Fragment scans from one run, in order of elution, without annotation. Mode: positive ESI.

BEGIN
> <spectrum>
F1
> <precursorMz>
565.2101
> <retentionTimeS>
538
120.0828 [2],
144.0450 [1],
149.0387 [2],
172.0853 [2],
187.0474 [1],
200.1470 [1],
201.1311 [2],
203.1358 [1],
226.0492 [1],
239.0806 [1],
245.1262 [2],
250.0389 [1],
265.1260 [4],
274.1078 [2],
279.0362 [1],
283.0772 [3],
301.0805 [7],
302.0866 [1],
317.0597 [2],
318.0879 [1],
319.0975 [26],
320.0942 [3],
321.0483 [2],
321.1304 [100],
322.1318 [13],
323.0534 [3],
323.1425 [3],
326.1141 [1],
337.0619 [4],
339.0549 [3],
341.1369 [1],
350.1219 [1],
357.0683 [2],
468.1592 [1],
509.3018 [2],
550.6552 [1]
END

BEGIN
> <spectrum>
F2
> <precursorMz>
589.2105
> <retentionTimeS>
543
107.0624 [6],
151.0677 [8],
165.0776 [6],
167.1161 [7],
195.0921 [9],
213.1611 [8],
217.9758 [7],
224.1011 [7],
255.0462 [6],
285.1110 [6],
288.1206 [7],
299.2324 [6],
303.0737 [8],
306.1206 [100],
307.1197 [12],
307.1445 [12],
308.1214 [6],
319.1021 [7],
334.1340 [6],
337.1071 [8],
340.0324 [6],
347.1439 [11],
352.1042 [44],
353.1087 [7],
354.1071 [7],
361.0831 [6],
362.0012 [7],
369.0646 [7],
374.0372 [9],
376.0398 [9],
398.0298 [7],
399.0223 [7],
471.1755 [7],
523.2831 [6],
558.0157 [13],
571.3071 [7]
END

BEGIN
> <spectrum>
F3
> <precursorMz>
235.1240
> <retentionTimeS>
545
101.0567 [4],
101.0990 [4],
102.0639 [5],
111.0442 [56],
111.0742 [5],
113.0591 [7],
120.0808 [4],
123.0946 [5],
127.0715 [4],
129.0547 [22],
133.0619 [5],
137.0575 [8],
143.0259 [4],
144.0784 [4],
155.0683 [100],
156.0730 [21],
169.0619 [11],
173.0547 [6],
173.0791 [57],
174.0879 [6],
175.0808 [4],
177.0444 [4],
179.0572 [4],
181.9383 [4],
191.1005 [4],
192.0057 [6],
192.0969 [4],
194.9375 [4],
199.0961 [5],
209.0315 [4],
215.0647 [4],
217.1102 [27]
END

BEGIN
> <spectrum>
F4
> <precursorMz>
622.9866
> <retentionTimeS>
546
269.9347 [5],
289.9393 [7],
331.9548 [13],
333.9476 [4],
349.9628 [5],
351.9593 [11],
353.9554 [5],
393.9698 [18],
413.9782 [13],
415.9718 [14],
455.9848 [19],
457.9818 [6],
475.9920 [19],
477.9898 [41],
478.9915 [4],
540.0059 [100],
541.0130 [11],
558.0170 [32],
559.0247 [5]
END

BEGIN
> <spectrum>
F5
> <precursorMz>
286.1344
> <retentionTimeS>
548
104.0289 [4],
105.9719 [8],
123.0786 [5],
130.0635 [73],
130.0948 [6],
131.0643 [5],
133.0746 [5],
146.0549 [5],
154.0188 [6],
169.0779 [10],
174.0925 [6],
174.1252 [6],
185.1107 [5],
192.0313 [7],
196.0913 [11],
196.1149 [7],
209.1164 [11],
210.1049 [5],
211.9907 [5],
213.1240 [5],
214.0971 [12],
215.0806 [5],
215.1183 [5],
222.0032 [4],
224.0822 [26],
225.0002 [5],
225.0948 [5],
239.0923 [8],
240.0737 [8],
243.0872 [9],
244.0890 [5],
261.0289 [6],
262.0197 [5],
267.0865 [100],
268.0876 [15],
269.0849 [5]
END

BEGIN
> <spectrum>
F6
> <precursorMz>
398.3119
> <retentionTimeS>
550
101.0606 [23],
110.0800 [21],
115.9624 [28],
125.9902 [37],
127.1215 [21],
133.0833 [21],
139.0457 [22],
144.0430 [78],
160.0170 [33],
185.1136 [20],
195.0585 [22],
197.9681 [25],
200.0014 [52],
204.0137 [20],
218.0067 [23],
221.0929 [21],
222.1871 [23],
236.0258 [80],
237.1083 [32],
238.9827 [22],
246.0783 [24],
250.0921 [22],
254.0277 [100],
255.0349 [20],
279.1319 [24],
283.9801 [30],
287.1318 [23],
297.1330 [29],
308.9857 [36],
327.9576 [20],
329.9922 [34],
337.2001 [28],
353.9576 [22],
355.9611 [22],
370.0984 [26],
379.0590 [25]
END

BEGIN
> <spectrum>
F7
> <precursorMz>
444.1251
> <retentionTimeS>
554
112.1087 [28],
121.0594 [18],
136.0559 [21],
137.0971 [20],
156.1045 [22],
171.0589 [44],
180.0335 [22],
181.0824 [31],
183.9918 [20],
184.0503 [18],
201.1095 [32],
209.0816 [31],
213.0780 [22],
215.0563 [21],
215.1179 [22],
220.1139 [20],
226.0262 [35],
237.1115 [19],
256.1005 [19],
268.1319 [22],
273.1943 [24],
283.0887 [20],
288.1205 [26],
301.1235 [59],
305.0178 [20],
314.0907 [100],
315.0898 [25],
324.0840 [21],
331.2171 [18],
356.1461 [28],
362.0566 [23],
367.2157 [21],
374.1473 [28],
374.2719 [28],
381.1165 [21],
432.6524 [22]
END

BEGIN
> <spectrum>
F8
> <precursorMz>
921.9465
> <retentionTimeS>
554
213.0917 [35],
217.0811 [38],
296.1967 [35],
298.9749 [34],
315.1090 [45],
322.1583 [47],
348.0477 [40],
350.1058 [44],
404.0753 [39],
428.8819 [59],
437.1767 [36],
454.2253 [40],
474.8594 [35],
482.9933 [37],
496.1443 [42],
522.8721 [40],
522.9124 [35],
526.2685 [47],
537.0143 [39],
554.0607 [39],
560.5044 [43],
561.0659 [38],
583.9161 [35],
603.9573 [37],
622.0342 [100],
666.3795 [44],
677.9838 [44],
726.8061 [46],
727.5762 [39],
770.1422 [35],
778.0909 [40],
787.0661 [38],
806.2652 [42],
824.0799 [42],
827.4329 [42],
859.8925 [35]
END

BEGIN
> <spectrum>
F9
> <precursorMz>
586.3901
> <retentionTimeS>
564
99.0813 [3],
100.0783 [2],
112.0865 [3],
127.1082 [2],
130.0683 [2],
144.0477 [3],
162.1031 [4],
166.0609 [2],
181.0237 [4],
211.0213 [3],
217.1036 [4],
229.0353 [3],
235.1185 [100],
235.1672 [2],
236.1211 [11],
237.1325 [7],
243.0689 [2],
289.0914 [3],
315.0756 [2],
329.0721 [5],
332.1708 [2],
333.0878 [5],
334.0957 [3],
375.1674 [2],
413.1167 [2],
415.1885 [2],
424.9893 [2],
473.3716 [2],
527.1270 [3],
558.0185 [8],
568.4201 [8],
569.4016 [27],
570.3851 [3],
570.4229 [4],
571.4283 [5],
584.3642 [2]
END

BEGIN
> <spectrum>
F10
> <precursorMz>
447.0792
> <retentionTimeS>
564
98.9784 [3],
114.0696 [2],
125.1105 [3],
140.0682 [3],
143.0687 [2],
151.0773 [3],
152.0138 [2],
169.0153 [5],
170.0212 [4],
175.0054 [12],
181.0194 [8],
187.0279 [8],
188.0298 [4],
192.0390 [3],
193.0157 [16],
194.0198 [3],
198.0155 [3],
210.9944 [3],
211.0267 [28],
215.0315 [2],
229.0368 [100],
230.0416 [7],
231.0482 [3],
243.0666 [3],
247.0476 [13],
249.0446 [3],
261.1564 [5],
294.9844 [2],
305.1246 [2],
311.0601 [10],
329.0696 [66],
330.0726 [9],
331.1449 [3],
343.9407 [2],
349.0702 [3],
369.0630 [2]
END

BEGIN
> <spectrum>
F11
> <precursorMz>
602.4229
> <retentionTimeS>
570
97.1009 [3],
109.0994 [4],
111.0574 [4],
114.0891 [3],
122.1238 [3],
155.1443 [3],
166.0606 [8],
187.1175 [3],
197.1324 [2],
223.1540 [4],
226.1762 [3],
234.1190 [2],
244.9791 [3],
249.1030 [3],
251.1496 [100],
252.1525 [17],
335.2790 [4],
337.1091 [4],
363.8827 [3],
365.1316 [3],
400.1215 [3],
406.1712 [3],
414.2421 [3],
444.3525 [2],
461.3916 [6],
473.3898 [3],
474.1060 [2],
486.3139 [3],
517.3872 [3],
529.4462 [3],
543.2637 [3],
552.1831 [3],
585.1745 [2],
585.4426 [29],
586.4500 [8],
587.4580 [3]
END

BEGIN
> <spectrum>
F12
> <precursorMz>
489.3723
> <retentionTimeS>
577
150.9475 [7],
158.0637 [8],
161.0126 [8],
170.9922 [8],
174.9944 [6],
198.9659 [7],
202.1064 [7],
216.0797 [7],
249.0316 [7],
250.2537 [7],
251.1505 [7],
253.1489 [6],
257.9861 [6],
259.0410 [6],
271.1423 [9],
276.0326 [7],
279.1423 [6],
288.8929 [6],
305.0648 [7],
306.1116 [6],
317.0867 [10],
341.1000 [9],
341.9825 [8],
347.9963 [10],
351.2324 [6],
368.2188 [7],
369.2718 [6],
381.1600 [7],
409.3143 [7],
424.0937 [7],
426.3398 [9],
444.3461 [100],
445.3534 [38],
446.3348 [9],
474.1498 [7],
487.3865 [7]
END

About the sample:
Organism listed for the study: Colostethus panamansis
MS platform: maXis
Study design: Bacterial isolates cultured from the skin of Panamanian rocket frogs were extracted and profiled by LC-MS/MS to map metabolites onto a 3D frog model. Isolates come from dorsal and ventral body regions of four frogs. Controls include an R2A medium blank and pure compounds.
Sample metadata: medium: R2A broth; setting: dorsal skin; extract: ethyl acetate
Study: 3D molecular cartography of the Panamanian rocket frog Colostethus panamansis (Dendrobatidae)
